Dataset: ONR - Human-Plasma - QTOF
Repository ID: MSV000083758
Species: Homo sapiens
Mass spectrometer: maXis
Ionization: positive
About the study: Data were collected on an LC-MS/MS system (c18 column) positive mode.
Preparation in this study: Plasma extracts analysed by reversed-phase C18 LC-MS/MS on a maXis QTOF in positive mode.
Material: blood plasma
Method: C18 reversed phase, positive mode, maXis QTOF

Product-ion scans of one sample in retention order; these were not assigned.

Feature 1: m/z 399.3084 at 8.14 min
{"MZ": [283.2640, 311.2946, 343.2209, 399.3098],
 "height": [4, 10, 14, 100]}

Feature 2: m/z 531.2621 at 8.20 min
{"MZ": [123.0421, 283.1127, 319.1070, 320.1143, 361.2302, 375.1687, 529.2612, 531.2610],
 "height": [5, 2, 3, 2, 3, 9, 2, 100]}

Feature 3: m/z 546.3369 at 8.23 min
{"MZ": [263.0467, 319.1112, 320.1186, 375.1734, 376.1794, 431.2345, 432.2396, 487.3012, 509.2799],
 "height": [5, 22, 7, 100, 16, 19, 5, 6, 19]}

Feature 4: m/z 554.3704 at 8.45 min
{"MZ": [80.9498, 123.0425, 164.9181, 201.1116, 311.2965, 551.6345, 552.6282, 554.3724],
 "height": [5, 4, 4, 7, 9, 52, 13, 100]}

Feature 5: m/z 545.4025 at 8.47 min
{"MZ": [80.9503, 138.9048, 196.8639, 545.4045],
 "height": [3, 4, 3, 100]}

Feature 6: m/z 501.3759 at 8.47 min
{"MZ": [111.0445, 209.0775, 501.3758],
 "height": [2, 2, 100]}

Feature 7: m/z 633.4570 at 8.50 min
{"MZ": [256.8180, 343.2191, 345.2336, 519.2698, 633.4576],
 "height": [5, 18, 7, 12, 100]}

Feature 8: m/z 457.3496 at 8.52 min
{"MZ": [164.9288, 196.8664, 343.2228, 344.2325, 345.2407, 457.3509],
 "height": [3, 3, 17, 3, 7, 100]}

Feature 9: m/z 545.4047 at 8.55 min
{"MZ": [80.9473, 343.2237, 543.3945, 545.4052],
 "height": [4, 4, 7, 100]}

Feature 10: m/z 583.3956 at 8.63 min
{"MZ": [582.3195, 583.2581, 583.3922, 583.8939],
 "height": [3, 4, 100, 68]}

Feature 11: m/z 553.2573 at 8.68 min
{"MZ": [123.0402, 254.8213, 298.3482, 419.1844, 420.1841, 550.6304, 551.5621, 551.6352, 553.2577],
 "height": [3, 2, 10, 4, 2, 100, 2, 47, 70]}

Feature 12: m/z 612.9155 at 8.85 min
{"MZ": [82.9443, 179.0716, 195.0970, 209.0778, 255.2347, 283.2642, 295.1530, 297.1336, 311.2970, 367.1429, 609.3403, 610.3500, 611.3342, 612.9165],
 "height": [10, 7, 8, 12, 13, 26, 11, 6, 9, 6, 9, 19, 14, 100]}

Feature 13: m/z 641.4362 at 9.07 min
{"MZ": [80.9483, 109.1010, 153.0047, 227.1243, 283.2638, 311.2964, 638.6102, 639.3225, 639.4206, 641.4368],
 "height": [7, 5, 5, 4, 25, 14, 11, 5, 4, 100]}

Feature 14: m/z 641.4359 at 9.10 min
{"MZ": [80.9486, 283.2646, 284.2668, 311.2941, 638.6000, 639.3885, 639.6135, 641.4349],
 "height": [3, 8, 4, 12, 3, 2, 3, 100]}

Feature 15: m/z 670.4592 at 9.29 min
{"MZ": [123.0425, 181.0810, 267.1233, 283.2689, 311.2951, 365.1696, 670.4567],
 "height": [4, 4, 4, 4, 9, 3, 100]}

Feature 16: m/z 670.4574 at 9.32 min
{"MZ": [205.0812, 237.1124, 311.2958, 312.3089, 668.6111, 670.4548],
 "height": [3, 3, 7, 5, 3, 100]}

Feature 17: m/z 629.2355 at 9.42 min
{"MZ": [223.0923, 251.1301, 299.1141, 309.1229, 331.1037, 332.1088, 343.1029, 344.1048, 629.2360],
 "height": [2, 3, 5, 3, 100, 25, 39, 7, 7]}

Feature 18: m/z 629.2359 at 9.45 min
{"MZ": [181.0819, 184.8885, 197.0786, 198.8593, 237.1070, 267.0824, 300.8003, 310.1334, 331.1036, 332.1085, 343.1043, 344.1082],
 "height": [5, 5, 7, 4, 5, 4, 4, 4, 100, 16, 39, 13]}

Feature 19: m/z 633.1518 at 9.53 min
{"MZ": [73.0482, 123.0380, 223.0634, 224.0620, 225.0614, 281.0545, 282.0524, 283.0485, 285.0107, 286.0119, 287.0091, 299.0601, 300.0593, 301.0586, 355.0690, 356.0722, 357.0695, 358.0685, 359.0344, 372.1029, 373.0995, 633.1505],
 "height": [2, 2, 6, 4, 4, 3, 2, 3, 4, 3, 3, 4, 3, 5, 4, 6, 10, 3, 2, 2, 2, 100]}

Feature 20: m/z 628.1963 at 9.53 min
{"MZ": [73.0473, 149.0468, 167.0562, 207.0336, 223.0636, 224.0631, 225.0440, 267.0001, 281.0533, 285.0097, 286.0118, 299.0626, 300.0647, 341.0181, 355.0709, 356.0711, 357.0694, 359.0296, 360.0329, 371.1021, 372.1025, 429.0869],
 "height": [7, 10, 8, 9, 47, 12, 14, 17, 21, 32, 7, 38, 10, 14, 100, 36, 22, 20, 8, 18, 12, 11]}

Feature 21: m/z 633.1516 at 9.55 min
{"MZ": [149.0452, 184.8865, 223.0641, 224.0630, 225.0617, 255.1230, 268.9947, 283.0478, 285.0100, 287.0115, 299.0620, 300.0657, 301.0596, 331.1039, 355.0657, 356.0727, 357.0695, 358.0654, 361.0287, 372.1049, 373.0945, 633.1505],
 "height": [2, 2, 4, 3, 4, 2, 3, 2, 3, 2, 4, 3, 4, 2, 5, 5, 11, 4, 3, 3, 3, 100]}

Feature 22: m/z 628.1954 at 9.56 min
{"MZ": [73.0475, 149.0449, 223.0648, 225.0460, 266.9977, 281.0521, 282.0521, 285.0107, 297.0842, 299.0622, 300.0607, 331.1039, 341.0196, 355.0700, 356.0721, 357.0693, 359.0324, 371.1029, 372.1027, 373.0971, 429.0887, 625.0385],
 "height": [11, 10, 65, 14, 17, 24, 12, 27, 12, 48, 10, 13, 9, 100, 38, 16, 19, 21, 8, 8, 12, 10]}

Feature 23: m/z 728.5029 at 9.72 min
{"MZ": [80.9475, 342.7716, 728.4998],
 "height": [6, 3, 100]}

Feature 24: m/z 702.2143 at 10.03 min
{"MZ": [223.0635, 225.0493, 266.9985, 281.0500, 285.0102, 297.0804, 299.0627, 300.0661, 341.0152, 342.0193, 355.0714, 356.0732, 357.0685, 359.0276, 360.0309, 361.0281, 371.0993, 372.1052, 373.0926, 429.0883, 430.0918, 445.1167],
 "height": [46, 12, 22, 20, 28, 17, 41, 10, 20, 10, 100, 37, 23, 39, 13, 9, 25, 10, 8, 30, 10, 11]}

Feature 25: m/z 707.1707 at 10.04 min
{"MZ": [149.0444, 207.0321, 223.0629, 224.0612, 225.0454, 268.0053, 268.9973, 285.0119, 299.0646, 300.0613, 301.0616, 343.0183, 355.0706, 356.0690, 357.0684, 358.0733, 359.0271, 360.0294, 361.0284, 373.0987, 431.0838, 707.1708],
 "height": [2, 1, 6, 1, 2, 2, 2, 2, 2, 3, 5, 2, 5, 6, 9, 3, 3, 2, 4, 3, 2, 100]}

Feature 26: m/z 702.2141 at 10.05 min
{"MZ": [207.0339, 223.0648, 224.0614, 225.0468, 266.9983, 281.0523, 285.0110, 297.0834, 299.0621, 300.0622, 341.0191, 355.0695, 356.0724, 357.0715, 359.0296, 360.0275, 361.0282, 371.1022, 373.0894, 429.0909, 430.0885, 445.1229],
 "height": [8, 38, 8, 9, 9, 20, 19, 9, 28, 8, 21, 100, 24, 13, 36, 14, 8, 18, 8, 17, 9, 8]}

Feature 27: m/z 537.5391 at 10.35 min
{"MZ": [140.9063, 181.0849, 184.8887, 195.1033, 223.0619, 256.2639, 281.2909, 282.2789, 283.2820, 284.2902, 291.1544, 299.3022, 318.7975, 355.0688, 426.8015, 535.3331],
 "height": [5, 6, 10, 5, 5, 8, 9, 100, 11, 8, 6, 14, 7, 11, 5, 6]}

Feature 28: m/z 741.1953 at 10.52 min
{"MZ": [147.0644, 149.0454, 167.0549, 221.0845, 225.0426, 239.0953, 281.0496, 282.0522, 285.0121, 299.0615, 300.0636, 301.0608, 326.9652, 341.0190, 343.0164, 344.9765, 355.0705, 356.0728, 359.0303, 360.0278, 415.0375, 429.0890],
 "height": [23, 39, 21, 22, 23, 22, 47, 20, 12, 100, 28, 12, 16, 31, 11, 15, 25, 12, 46, 14, 30, 14]}

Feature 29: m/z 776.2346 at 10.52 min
{"MZ": [149.0450, 167.0537, 223.0628, 225.0439, 266.9974, 281.0533, 282.0520, 285.0107, 297.0829, 299.0645, 300.0603, 301.0625, 341.0171, 355.0705, 356.0717, 357.0714, 359.0283, 371.1018, 372.0954, 429.0880, 430.0917, 445.1212],
 "height": [8, 8, 19, 14, 9, 16, 9, 12, 9, 34, 13, 6, 14, 100, 33, 16, 31, 36, 9, 24, 10, 6]}

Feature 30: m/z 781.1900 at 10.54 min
{"MZ": [162.9069, 208.0325, 223.0624, 224.0624, 225.0595, 281.0529, 287.0041, 298.0827, 299.0630, 300.0687, 301.0688, 355.0706, 356.0739, 357.0695, 358.0702, 359.0310, 362.0320, 371.0977, 373.1037, 429.0895, 431.0869, 781.1895],
 "height": [3, 2, 4, 3, 4, 3, 3, 3, 8, 3, 3, 6, 6, 9, 6, 3, 2, 4, 5, 3, 4, 100]}
